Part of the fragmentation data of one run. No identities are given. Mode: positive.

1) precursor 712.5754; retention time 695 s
mass 158.966, rel 5
mass 200.953, rel 8
mass 226.947, rel 24
mass 368.096, rel 6
mass 370.943, rel 8
mass 477.955, rel 6
mass 644.496, rel 15
mass 644.586, rel 100
mass 645.480, rel 5
mass 645.594, rel 61
mass 646.589, rel 17
mass 709.748, rel 6

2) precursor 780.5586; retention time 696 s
mass 146.981, rel 26
mass 158.967, rel 8
mass 184.073, rel 11
mass 216.912, rel 6
mass 226.904, rel 8
mass 226.945, rel 34
mass 228.914, rel 6
mass 238.010, rel 6
mass 255.099, rel 6
mass 430.917, rel 7
mass 575.492, rel 17
mass 597.476, rel 16
mass 644.509, rel 21
mass 644.590, rel 100
mass 645.584, rel 46
mass 646.601, rel 14
mass 721.485, rel 12
mass 780.560, rel 8

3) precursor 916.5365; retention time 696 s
mass 158.965, rel 40
mass 200.947, rel 8
mass 226.950, rel 100
mass 227.957, rel 5
mass 243.941, rel 6
mass 268.946, rel 8
mass 294.915, rel 7
mass 294.943, rel 17
mass 362.927, rel 6
mass 368.867, rel 4
mass 369.148, rel 4
mass 412.977, rel 4
mass 430.900, rel 8
mass 644.589, rel 9
mass 645.591, rel 12
mass 721.471, rel 5
mass 780.540, rel 4
mass 781.539, rel 4

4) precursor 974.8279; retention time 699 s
mass 158.917, rel 3
mass 158.968, rel 4
mass 226.890, rel 3
mass 226.954, rel 100
mass 227.941, rel 3
mass 270.962, rel 4
mass 294.936, rel 11
mass 362.834, rel 3
mass 362.926, rel 45
mass 363.901, rel 5
mass 430.838, rel 4
mass 430.921, rel 44
mass 431.952, rel 3
mass 432.922, rel 3
mass 498.906, rel 16
mass 499.919, rel 5
mass 566.851, rel 4
mass 566.896, rel 12

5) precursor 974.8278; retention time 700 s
mass 158.966, rel 9
mass 219.927, rel 2
mass 226.951, rel 100
mass 227.958, rel 4
mass 270.965, rel 3
mass 294.939, rel 19
mass 362.926, rel 57
mass 363.929, rel 4
mass 430.919, rel 42
mass 431.921, rel 6
mass 498.901, rel 16
mass 566.819, rel 2
mass 566.863, rel 7
mass 566.898, rel 11
mass 634.882, rel 6
mass 656.903, rel 3
mass 780.571, rel 3
mass 838.854, rel 3

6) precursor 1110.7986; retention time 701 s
mass 158.958, rel 10
mass 226.953, rel 100
mass 227.950, rel 11
mass 294.943, rel 19
mass 362.925, rel 54
mass 363.921, rel 9
mass 430.915, rel 95
mass 431.925, rel 7
mass 498.909, rel 41
mass 499.903, rel 10
mass 566.894, rel 32
mass 567.868, rel 6
mass 634.854, rel 18
mass 702.876, rel 17
mass 770.817, rel 7
mass 770.862, rel 10
mass 838.811, rel 7
mass 838.869, rel 7

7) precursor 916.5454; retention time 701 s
mass 146.979, rel 8
mass 158.962, rel 44
mass 164.976, rel 7
mass 200.962, rel 8
mass 216.920, rel 12
mass 226.953, rel 100
mass 243.932, rel 9
mass 270.973, rel 13
mass 294.910, rel 6
mass 294.939, rel 15
mass 352.049, rel 7
mass 362.934, rel 13
mass 430.912, rel 10
mass 436.913, rel 6
mass 644.579, rel 6
mass 645.566, rel 6
mass 780.562, rel 15
mass 781.558, rel 7

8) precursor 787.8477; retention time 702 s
mass 135.006, rel 8
mass 158.964, rel 20
mass 175.038, rel 7
mass 176.060, rel 11
mass 177.047, rel 8
mass 184.073, rel 16
mass 226.911, rel 16
mass 226.951, rel 100
mass 243.945, rel 27
mass 270.965, rel 9
mass 294.941, rel 7
mass 311.006, rel 12
mass 312.044, rel 17
mass 340.975, rel 7
mass 362.922, rel 18
mass 379.924, rel 9
mass 447.913, rel 14
mass 515.984, rel 6

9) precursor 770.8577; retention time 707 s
mass 158.966, rel 18
mass 176.983, rel 1
mass 200.952, rel 1
mass 226.952, rel 100
mass 227.902, rel 1
mass 227.954, rel 3
mass 294.942, rel 8
mass 362.925, rel 13
mass 363.927, rel 1
mass 430.919, rel 7
mass 700.639, rel 1

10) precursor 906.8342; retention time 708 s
mass 158.966, rel 12
mass 226.951, rel 100
mass 227.949, rel 6
mass 228.948, rel 3
mass 270.981, rel 2
mass 294.879, rel 3
mass 294.940, rel 14
mass 298.032, rel 3
mass 362.928, rel 43
mass 363.929, rel 4
mass 430.837, rel 2
mass 430.917, rel 27
mass 447.900, rel 2
mass 472.898, rel 2
mass 498.908, rel 12
mass 499.897, rel 3
mass 566.859, rel 3
mass 634.877, rel 2

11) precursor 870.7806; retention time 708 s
mass 135.004, rel 5
mass 158.965, rel 16
mass 200.956, rel 8
mass 226.904, rel 6
mass 226.948, rel 100
mass 228.960, rel 4
mass 256.958, rel 5
mass 270.977, rel 8
mass 294.929, rel 15
mass 312.030, rel 4
mass 324.901, rel 5
mass 326.958, rel 5
mass 362.919, rel 14
mass 421.235, rel 7
mass 430.914, rel 13
mass 549.452, rel 6
mass 566.871, rel 4
mass 613.450, rel 5

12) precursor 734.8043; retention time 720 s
mass 135.004, rel 5
mass 158.961, rel 19
mass 159.969, rel 3
mass 184.066, rel 3
mass 188.992, rel 4
mass 190.966, rel 4
mass 200.952, rel 5
mass 219.063, rel 4
mass 226.953, rel 100
mass 227.962, rel 6
mass 228.966, rel 6
mass 243.934, rel 11
mass 294.934, rel 7
mass 323.934, rel 4
mass 325.219, rel 5
mass 325.878, rel 4
mass 362.922, rel 9
mass 430.916, rel 4

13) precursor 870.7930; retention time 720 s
mass 135.004, rel 4
mass 158.963, rel 9
mass 159.964, rel 4
mass 200.955, rel 4
mass 226.859, rel 3
mass 226.908, rel 5
mass 226.951, rel 100
mass 243.923, rel 4
mass 256.960, rel 4
mass 294.941, rel 13
mass 319.221, rel 4
mass 348.967, rel 3
mass 362.923, rel 23
mass 392.882, rel 6
mass 430.860, rel 4
mass 430.913, rel 15
mass 702.830, rel 4
mass 868.691, rel 5

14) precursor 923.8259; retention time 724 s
mass 158.966, rel 13
mass 200.948, rel 10
mass 226.952, rel 100
mass 227.966, rel 6
mass 243.938, rel 13
mass 270.971, rel 8
mass 294.941, rel 14
mass 311.919, rel 9
mass 312.036, rel 12
mass 362.927, rel 26
mass 379.912, rel 10
mass 430.898, rel 11
mass 430.922, rel 11
mass 447.881, rel 12
mass 448.015, rel 9
mass 515.881, rel 9
mass 608.883, rel 6
mass 921.753, rel 10

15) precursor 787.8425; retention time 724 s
mass 158.960, rel 27
mass 176.075, rel 9
mass 184.075, rel 21
mass 200.953, rel 11
mass 226.876, rel 11
mass 226.952, rel 100
mass 243.941, rel 29
mass 244.975, rel 8
mass 270.975, rel 8
mass 294.941, rel 15
mass 311.014, rel 10
mass 312.019, rel 13
mass 336.922, rel 8
mass 362.928, rel 16
mass 379.921, rel 19
mass 447.860, rel 8
mass 447.906, rel 13
mass 472.909, rel 10

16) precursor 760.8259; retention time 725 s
mass 135.006, rel 6
mass 158.963, rel 11
mass 184.024, rel 5
mass 184.073, rel 96
mass 200.949, rel 13
mass 216.919, rel 20
mass 218.918, rel 18
mass 226.952, rel 100
mass 284.012, rel 4
mass 286.896, rel 5
mass 294.939, rel 6
mass 336.915, rel 7
mass 352.895, rel 5
mass 354.890, rel 6
mass 362.926, rel 13
mass 420.891, rel 12
mass 690.588, rel 7
mass 690.635, rel 16

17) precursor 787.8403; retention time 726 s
mass 134.023, rel 8
mass 158.964, rel 38
mass 184.073, rel 30
mass 200.948, rel 17
mass 226.949, rel 100
mass 227.960, rel 10
mass 243.944, rel 35
mass 244.973, rel 9
mass 270.986, rel 6
mass 294.907, rel 9
mass 294.941, rel 8
mass 312.029, rel 10
mass 362.914, rel 23
mass 366.887, rel 6
mass 378.928, rel 6
mass 379.915, rel 16
mass 380.907, rel 6
mass 447.902, rel 20

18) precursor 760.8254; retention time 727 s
mass 158.963, rel 10
mass 183.985, rel 4
mass 184.073, rel 100
mass 185.074, rel 5
mass 200.951, rel 9
mass 216.921, rel 25
mass 218.913, rel 9
mass 226.952, rel 61
mass 284.906, rel 4
mass 294.933, rel 3
mass 352.897, rel 10
mass 362.911, rel 5
mass 420.834, rel 3
mass 420.865, rel 4
mass 420.890, rel 5
mass 690.608, rel 4
mass 690.637, rel 4
mass 691.680, rel 3

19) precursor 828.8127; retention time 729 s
mass 135.003, rel 8
mass 146.985, rel 10
mass 158.967, rel 33
mass 200.952, rel 30
mass 216.923, rel 54
mass 217.917, rel 7
mass 218.921, rel 16
mass 226.952, rel 100
mass 294.940, rel 12
mass 336.922, rel 15
mass 352.896, rel 22
mass 354.899, rel 7
mass 362.935, rel 8
mass 430.908, rel 8
mass 488.845, rel 9
mass 526.250, rel 9
mass 647.505, rel 8
mass 825.502, rel 11

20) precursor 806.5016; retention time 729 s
mass 146.981, rel 38
mass 158.960, rel 12
mass 184.073, rel 29
mass 200.952, rel 17
mass 226.951, rel 51
mass 243.937, rel 11
mass 484.244, rel 10
mass 486.262, rel 8
mass 526.253, rel 65
mass 527.265, rel 23
mass 528.266, rel 14
mass 603.529, rel 8
mass 623.480, rel 15
mass 623.508, rel 21
mass 625.517, rel 9
mass 747.503, rel 14
mass 748.504, rel 9
mass 806.495, rel 100

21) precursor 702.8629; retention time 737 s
mass 158.963, rel 16
mass 159.968, rel 1
mass 184.072, rel 27
mass 200.947, rel 1
mass 226.950, rel 100
mass 227.953, rel 3
mass 228.955, rel 1
mass 294.937, rel 3
mass 362.924, rel 8
mass 430.913, rel 5

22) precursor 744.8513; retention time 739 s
mass 146.980, rel 3
mass 158.953, rel 5
mass 184.072, rel 46
mass 185.075, rel 4
mass 200.951, rel 100
mass 201.962, rel 3
mass 226.918, rel 7
mass 226.950, rel 27
mass 336.920, rel 27
mass 337.934, rel 3
mass 362.920, rel 3
mass 378.913, rel 3
mass 404.907, rel 12
mass 419.184, rel 3
mass 446.924, rel 3
mass 472.905, rel 3
mass 544.316, rel 3
mass 582.877, rel 4

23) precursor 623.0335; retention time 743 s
mass 289.944, rel 8
mass 329.952, rel 8
mass 331.928, rel 8
mass 331.955, rel 22
mass 353.959, rel 9
mass 371.978, rel 8
mass 393.972, rel 26
mass 395.970, rel 9
mass 413.975, rel 13
mass 415.970, rel 18
mass 455.982, rel 21
mass 457.979, rel 12
mass 475.988, rel 21
mass 477.986, rel 41
mass 540.007, rel 99
mass 541.009, rel 11
mass 558.020, rel 51
mass 623.033, rel 100

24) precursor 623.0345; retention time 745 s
mass 287.946, rel 7
mass 289.944, rel 13
mass 291.934, rel 6
mass 311.942, rel 5
mass 331.954, rel 17
mass 351.956, rel 9
mass 393.972, rel 20
mass 411.985, rel 8
mass 413.975, rel 12
mass 415.968, rel 12
mass 455.988, rel 18
mass 457.989, rel 8
mass 475.991, rel 20
mass 477.986, rel 35
mass 540.007, rel 100
mass 541.009, rel 15
mass 558.020, rel 33
mass 623.033, rel 92

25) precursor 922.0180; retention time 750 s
mass 135.923, rel 5
mass 250.942, rel 5
mass 276.952, rel 5
mass 300.999, rel 5
mass 301.146, rel 6
mass 622.016, rel 5
mass 737.623, rel 4
mass 747.975, rel 6
mass 826.106, rel 5
mass 922.009, rel 100

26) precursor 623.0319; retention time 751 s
mass 289.942, rel 6
mass 290.926, rel 7
mass 329.957, rel 6
mass 331.953, rel 11
mass 333.949, rel 7
mass 351.958, rel 10
mass 353.952, rel 7
mass 393.971, rel 27
mass 413.976, rel 18
mass 415.971, rel 15
mass 455.988, rel 21
mass 457.979, rel 6
mass 475.993, rel 22
mass 477.988, rel 42
mass 540.007, rel 100
mass 541.013, rel 12
mass 558.019, rel 39
mass 623.031, rel 86

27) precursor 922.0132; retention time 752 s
mass 223.044, rel 4
mass 248.883, rel 5
mass 287.878, rel 4
mass 301.140, rel 25
mass 319.892, rel 4
mass 621.963, rel 5
mass 657.210, rel 5
mass 691.132, rel 4
mass 922.009, rel 100

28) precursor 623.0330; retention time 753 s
mass 269.941, rel 5
mass 287.948, rel 7
mass 289.945, rel 6
mass 290.923, rel 6
mass 309.952, rel 5
mass 331.955, rel 11
mass 351.960, rel 10
mass 393.969, rel 21
mass 413.977, rel 17
mass 415.971, rel 15
mass 455.986, rel 18
mass 457.987, rel 8
mass 475.991, rel 24
mass 477.992, rel 45
mass 540.007, rel 100
mass 541.008, rel 11
mass 558.017, rel 33
mass 623.033, rel 86

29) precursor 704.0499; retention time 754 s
mass 124.994, rel 7
mass 184.074, rel 78
mass 222.946, rel 5
mass 266.889, rel 5
mass 354.896, rel 7
mass 380.811, rel 5
mass 506.021, rel 7
mass 519.911, rel 5
mass 522.417, rel 5
mass 540.478, rel 6
mass 602.019, rel 5
mass 643.878, rel 5
mass 643.924, rel 20
mass 644.017, rel 100
mass 644.991, rel 6
mass 645.028, rel 11
mass 646.000, rel 8
mass 685.954, rel 6

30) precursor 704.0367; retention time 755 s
mass 177.979, rel 6
mass 184.040, rel 11
mass 184.072, rel 35
mass 185.076, rel 6
mass 210.964, rel 9
mass 314.855, rel 5
mass 403.315, rel 6
mass 486.088, rel 6
mass 498.023, rel 5
mass 522.305, rel 7
mass 550.650, rel 5
mass 642.312, rel 5
mass 644.010, rel 100
mass 645.014, rel 30
mass 679.970, rel 6
mass 688.802, rel 9

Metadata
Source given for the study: animalia
Acquired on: maXis
Preparation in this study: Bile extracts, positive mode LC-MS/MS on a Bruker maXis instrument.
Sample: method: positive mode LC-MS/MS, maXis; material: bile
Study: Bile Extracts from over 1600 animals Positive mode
